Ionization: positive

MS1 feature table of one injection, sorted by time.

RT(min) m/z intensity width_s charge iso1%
10.60 749.518 1.3e4 3 - -
10.60 856.572 1.2e4 2 - -
10.60 803.520 1.0e4 2 - -
10.60 866.510 6.6e3 2 - -
10.60 859.611 5.9e3 1 - -
10.60 922.560 4.7e3 1 - -
10.60 764.547 3.2e4 2 1 57
10.60 791.560 2.9e4 2 2 61
10.60 198.938 2.9e4 2 - -
10.60 728.523 2.7e4 2 - -
10.60 764.058 2.6e4 1 - -
10.60 786.881 2.6e4 1 - -
10.60 845.535 1.9e4 2 - -
10.60 385.902 1.8e4 1 - -
10.60 458.855 1.8e4 1 - -
10.60 750.042 1.8e4 1 - -
10.60 494.809 1.7e4 2 - -
10.60 477.754 1.6e4 2 - -
10.60 723.049 1.5e4 1 - -
10.60 806.082 1.4e4 2 - -
10.60 328.898 1.2e4 2 - -
10.60 858.587 1.2e4 3 - -
10.60 240.965 1.2e4 1 - -
10.60 777.552 1.1e4 2 - -
10.60 394.749 1.1e4 3 - -
10.60 776.058 9.1e3 1 2 150
10.60 785.067 8.9e3 1 - -
10.60 786.068 8.3e3 1 - -
10.60 894.541 8.3e3 1 - -
10.60 456.760 8.1e3 2 2 64
10.60 437.785 7.3e3 2 - -
10.60 544.339 5.6e3 2 - -
10.61 392.778 3.1e4 3 - -
10.61 502.329 3.0e4 2 - -
10.61 426.317 2.9e4 2 2 52
10.61 410.761 2.8e4 2 2 57
10.61 425.784 2.7e4 2 - -
10.61 380.264 2.6e4 2 2 50
10.61 372.774 2.5e4 2 - -
10.61 381.740 2.4e4 2 - -
10.61 386.759 2.4e4 2 - -
10.61 707.539 2.3e4 2 - -
10.61 689.557 2.2e4 2 1 46
10.61 463.743 2.1e4 2 - -
10.61 364.261 2.0e4 2 - -
10.61 838.626 2.0e4 2 - -
10.61 405.788 1.9e4 2 2 48
10.61 730.523 1.9e4 2 - -
10.61 383.789 1.9e4 2 2 69
10.61 716.516 1.7e4 2 - -
10.61 404.787 1.7e4 2 - -
10.61 476.313 1.6e4 2 1 30
10.61 822.522 1.6e4 3 - -
10.61 605.552 1.5e4 3 - -
10.61 336.219 1.4e4 2 - -
10.61 702.541 1.4e4 2 - -
10.61 717.585 1.3e4 2 - -
10.61 818.600 1.2e4 3 - -
10.61 767.549 1.2e4 2 - -
10.61 331.843 1.2e4 2 - -
10.61 361.272 1.2e4 2 - -
10.61 522.388 1.2e4 2 - -
10.61 422.228 1.1e4 2 - -
10.61 843.528 1.1e4 2 - -
10.61 384.788 1.1e4 2 2 69
10.61 736.586 1.1e4 2 - -
10.61 722.521 1.1e4 2 - -
10.61 794.074 1.1e4 2 - -
10.61 625.515 1.0e4 2 1 45
10.61 476.748 9.7e3 1 - -
10.61 822.640 9.6e3 2 - -
10.61 529.731 8.7e3 1 - -
10.61 738.526 8.3e3 2 - -
10.61 370.749 7.9e3 2 - -
10.61 583.506 7.6e3 3 - -
10.61 800.520 7.4e3 2 - -
10.61 417.796 7.1e3 1 - -
10.61 344.298 7.0e3 2 - -
10.61 800.627 6.8e3 2 - -
10.61 223.987 6.6e3 2 - -
10.61 345.206 6.4e3 2 - -
10.61 502.497 6.2e3 2 - -
10.61 414.793 5.9e3 2 - -
10.61 526.302 5.6e3 3 - -
10.61 394.246 4.4e3 2 - -
10.61 925.510 4.2e3 3 - -
10.61 601.520 1.8e4 2 1 36
10.61 421.225 1.7e4 2 - -
10.61 548.407 1.6e4 2 - -
10.61 575.500 1.6e4 3 - -
10.61 577.521 1.6e4 3 1 39
10.61 347.818 1.3e4 8 - -
10.61 242.913 1.2e4 3 - -
10.61 299.887 1.0e4 3 - -
10.61 421.735 9.1e3 2 - -
10.61 370.247 9.0e3 3 - -
10.61 423.765 8.9e3 2 - -
10.61 265.900 8.3e3 2 - -
10.61 481.238 8.2e3 3 - -
10.61 599.497 7.1e3 2 - -
10.61 473.240 6.3e3 3 - -
10.61 395.758 6.2e3 3 - -
10.61 471.720 6.1e3 2 - -
10.62 100.955 1.8e4 4 - -
10.62 287.888 1.6e4 2 - -
10.62 627.537 1.4e4 3 - -
10.62 261.130 1.2e4 3 - -
10.62 379.756 1.2e4 2 - -
10.62 248.900 1.2e4 8 - -
10.62 335.166 1.1e4 2 - -
10.62 378.210 7.1e3 1 - -
10.62 395.250 6.0e3 3 - -
10.62 173.928 5.4e3 12 - -
10.62 629.546 4.5e3 2 - -
10.62 163.989 2.6e4 3 - -
10.62 407.758 2.2e4 3 2 51
10.62 603.531 1.4e4 3 1 48
10.62 167.986 7.9e3 3 - -
10.62 155.975 4.7e3 1 - -
10.62 135.991 3.9e3 4 - -
10.63 124.956 1.6e4 5 - -
10.63 945.398 1.4e4 1 - -
10.63 969.418 8.8e3 1 - -
10.63 971.423 8.3e3 1 - -
10.63 243.919 6.8e3 4 - -
10.63 277.856 4.0e3 3 - -
10.63 241.884 3.0e4 3 - -
10.63 225.911 2.4e4 3 - -
10.63 369.350 2.2e4 4 1 26
10.63 126.970 1.2e4 3 - -
10.63 238.943 8.6e3 3 - -
10.63 279.092 7.5e3 62 - -
10.63 370.358 6.2e3 5 - -
10.63 941.399 6.2e3 2 - -
10.63 148.086 6.0e3 5 - -
10.63 108.961 6.0e3 5 - -
10.63 266.935 5.2e3 3 - -
10.63 217.107 4.8e3 3 - -
10.63 327.200 4.4e3 3 - -
10.63 296.860 3.7e3 3 - -
10.64 131.929 3.0e4 3 - -
10.64 174.954 2.3e4 3 - -
10.64 90.507 2.2e4 6 - -
10.64 133.927 1.3e4 3 - -
10.64 91.504 9.5e3 5 - -
10.64 99.512 8.9e3 6 - -
10.64 197.914 7.8e3 3 - -
10.64 156.986 7.7e3 5 - -
10.64 231.904 6.2e3 5 - -
10.64 254.915 6.2e3 3 - -
10.64 201.974 5.2e3 5 - -
10.64 209.939 4.8e3 3 - -
10.64 189.113 4.1e3 4 - -
10.64 184.984 4.1e3 7 - -
10.64 204.888 3.7e3 4 - -
10.64 293.856 3.5e3 5 - -
10.64 115.963 1.5e4 7 - -
10.64 125.082 1.1e4 7 - -
10.64 165.112 9.2e3 4 - -
10.64 186.955 7.8e3 7 - -
10.64 303.882 6.8e3 7 - -
10.64 129.952 6.7e3 8 - -
10.64 149.081 5.9e3 6 - -
10.64 100.510 4.4e3 5 - -
10.64 90.007 3.9e3 2 - -
10.65 169.977 3.0e4 25 - -
10.65 258.887 1.2e4 31 - -
10.65 163.098 8.7e3 8 - -
10.65 237.862 6.0e3 3 - -
10.65 245.914 4.8e3 6 - -
10.65 101.950 4.7e3 6 - -
10.65 280.883 4.6e3 5 - -
10.65 199.189 4.0e3 3 - -
10.66 111.983 1.7e4 17 - -
10.66 278.891 1.0e4 6 - -
10.66 117.959 5.5e3 7 - -
10.66 223.990 5.2e3 5 - -
10.66 68.993 1.2e4 9 - -
10.66 98.512 8.4e3 21 - -
10.66 136.462 4.3e3 5 - -
10.67 118.065 1.2e4 11 - -
10.67 61.008 9.1e3 9 - -
10.67 82.014 7.3e3 15 - -
10.67 149.956 6.0e3 8 - -
10.68 189.961 4.5e3 6 - -
10.68 81.520 2.6e4 8 - -
10.68 112.956 2.3e4 13 - -
10.68 123.040 1.6e4 14 - -
10.68 275.888 1.4e4 9 - -
10.68 236.939 9.3e3 22 - -
10.68 167.549 4.9e3 15 - -
10.69 219.899 2.8e4 9 - -
10.69 392.816 1.2e4 6 - -
10.69 156.041 7.8e3 11 - -
10.69 244.946 5.2e3 11 - -
10.69 126.101 4.7e3 7 - -
10.69 56.966 3.9e3 14 - -
10.69 297.875 8.3e3 12 - -
10.69 73.532 4.7e3 10 - -
10.69 154.004 4.4e3 14 - -
10.70 257.975 4.8e3 10 - -
10.70 89.940 4.4e3 11 - -
10.70 272.933 7.9e3 9 - -
10.71 176.971 7.2e3 22 - -
10.71 282.903 3.7e3 11 - -
10.71 344.871 3.7e3 4 - -
10.72 167.012 2.1e4 17 - -
10.72 237.907 6.4e3 7 - -
10.72 325.871 3.9e3 7 - -
10.73 208.943 2.9e4 16 - -
10.73 168.024 3.9e3 14 - -
10.74 171.992 1.4e4 20 - -
10.74 226.955 3.5e3 10 - -
10.74 259.892 3.4e3 3 - -
10.74 148.976 5.9e3 14 - -
10.75 176.554 3.9e3 9 - -
10.75 185.113 5.5e3 23 - -
10.75 241.881 3.8e3 3 - -
10.75 257.979 3.5e3 3 - -
10.78 248.904 5.0e3 2 - -
10.79 231.904 3.8e3 10 - -
10.80 302.927 6.7e3 19 - -
10.80 237.907 3.7e3 4 - -
10.80 177.950 1.2e4 50 - -
10.80 218.977 1.2e4 4 - -
10.81 115.977 5.0e3 9 - -
10.83 218.974 1.2e4 21 - -
10.88 248.900 5.5e3 39 - -
10.89 199.976 4.0e3 25 - -
10.90 276.895 8.7e3 35 - -
10.91 261.898 5.3e3 20 - -
10.91 277.870 4.5e3 8 - -
10.91 202.997 3.6e3 23 - -
10.91 152.995 3.4e3 30 - -
10.92 318.898 8.8e3 25 - -
10.92 246.861 3.7e3 19 - -
10.92 166.469 4.4e3 26 - -
10.94 114.965 1.1e4 41 - -
10.94 234.946 6.7e3 6 - -
10.94 145.956 5.2e3 12 - -
10.95 111.969 1.1e4 26 - -
10.95 334.871 5.9e3 24 - -
10.95 307.904 5.3e3 70 - -
10.97 336.908 4.2e3 33 - -
10.98 295.881 4.3e3 35 - -
10.99 72.937 3.5e3 48 - -
11.00 259.892 9.0e3 5 - -
11.00 88.952 2.2e4 3 - -
11.00 198.941 1.7e4 2 - -
11.00 88.022 1.1e4 1 - -
11.00 100.112 9.9e3 2 - -
11.00 77.038 8.8e3 1 - -
11.00 131.084 8.2e3 2 - -
11.00 231.905 7.9e3 3 - -
11.00 280.096 7.6e3 2 - -
11.00 187.927 3.9e3 2 - -
11.01 287.888 1.9e4 24 - -
11.01 200.995 1.2e4 32 - -
11.01 129.952 5.8e3 34 - -
11.01 323.878 5.0e3 33 - -
11.01 186.960 3.7e3 4 - -
11.01 145.955 5.1e3 24 - -
11.01 260.922 4.9e3 3 - -
11.02 277.867 3.9e3 6 - -
11.04 155.990 4.3e3 3 - -
11.05 193.929 3.4e3 25 - -
11.06 255.942 9.3e3 4 - -
11.07 236.939 8.0e3 5 - -
11.07 185.112 4.9e3 2 - -
11.07 115.978 4.5e3 23 - -
11.08 142.080 1.0e4 23 - -
11.08 261.895 4.5e3 6 - -
11.08 195.959 5.3e3 45 - -
11.09 305.899 4.8e3 32 - -
11.10 155.980 4.0e3 3 - -
11.11 261.898 4.5e3 3 - -
11.12 236.936 7.7e3 3 - -
11.12 355.040 4.4e3 28 - -
11.13 255.938 8.8e3 5 - -
11.16 97.968 1.8e4 5 - -
11.16 234.943 4.5e3 4 - -
11.17 236.939 7.2e3 8 - -
11.18 279.910 3.7e3 5 - -
11.18 277.867 3.4e3 5 - -
11.20 234.949 4.2e3 3 - -
11.22 261.898 4.0e3 7 - -
11.23 155.976 4.3e3 10 - -
11.23 355.036 4.2e3 3 - -
11.24 219.899 4.7e3 5 - -
11.24 279.907 3.5e3 4 - -
11.29 234.946 3.4e3 3 - -
11.30 260.925 3.9e3 11 - -
11.32 219.896 4.5e3 9 - -
11.35 261.898 3.8e3 13 - -
11.38 231.904 4.0e3 11 - -
11.40 145.002 3.5e3 21 - -
11.42 237.074 4.0e3 9 - -
11.42 257.975 3.8e3 8 - -
11.43 185.114 5.7e3 25 - -
11.43 165.045 5.4e3 38 - -
11.44 220.023 4.0e3 23 - -
11.44 257.979 4.0e3 2 - -
11.45 260.925 3.7e3 6 - -
11.46 231.907 4.2e3 3 - -
11.47 260.922 3.4e3 6 - -
11.48 279.907 3.7e3 10 - -
11.49 218.151 1.3e4 35 - -
11.49 290.944 5.3e3 4 - -
11.50 88.952 2.0e4 1 - -
11.50 77.038 1.5e4 1 - -
11.50 198.939 1.4e4 2 - -
11.50 299.048 1.3e4 2 - -
11.50 100.112 1.1e4 2 - -
11.50 88.021 1.1e4 2 - -
11.50 231.909 8.5e3 4 - -
11.50 368.846 5.7e3 2 - -
11.50 280.093 5.4e3 1 - -
11.50 187.928 5.3e3 3 - -
11.51 220.166 3.9e3 24 - -
11.52 185.111 5.5e3 4 - -
11.54 236.936 5.8e3 3 - -
11.56 195.960 4.8e3 8 - -
11.57 231.907 3.6e3 3 - -
11.57 218.148 1.3e4 7 - -
11.63 220.163 3.7e3 2 - -
11.64 236.936 5.7e3 4 - -
11.66 231.904 3.8e3 11 - -
11.67 271.913 7.0e3 3 - -
11.67 218.974 3.7e3 3 - -
11.68 218.151 1.4e4 6 - -
11.68 220.023 4.9e3 8 - -
11.70 145.000 3.4e3 9 - -
11.74 218.974 4.3e3 3 - -
11.75 271.913 6.5e3 2 - -
11.75 231.904 4.0e3 2 - -
11.77 195.958 4.7e3 15 - -
11.77 231.907 4.0e3 5 - -
11.78 220.166 4.0e3 12 - -
11.78 279.907 3.7e3 18 - -
11.82 257.979 5.0e3 5 - -
11.84 273.951 1.2e4 63 - -
11.86 298.039 8.0e3 20 - -
11.87 236.939 5.6e3 9 - -
11.88 231.907 4.1e3 2 - -
11.90 272.929 3.4e3 3 - -
11.92 220.166 3.8e3 5 - -
11.94 145.000 3.7e3 12 - -
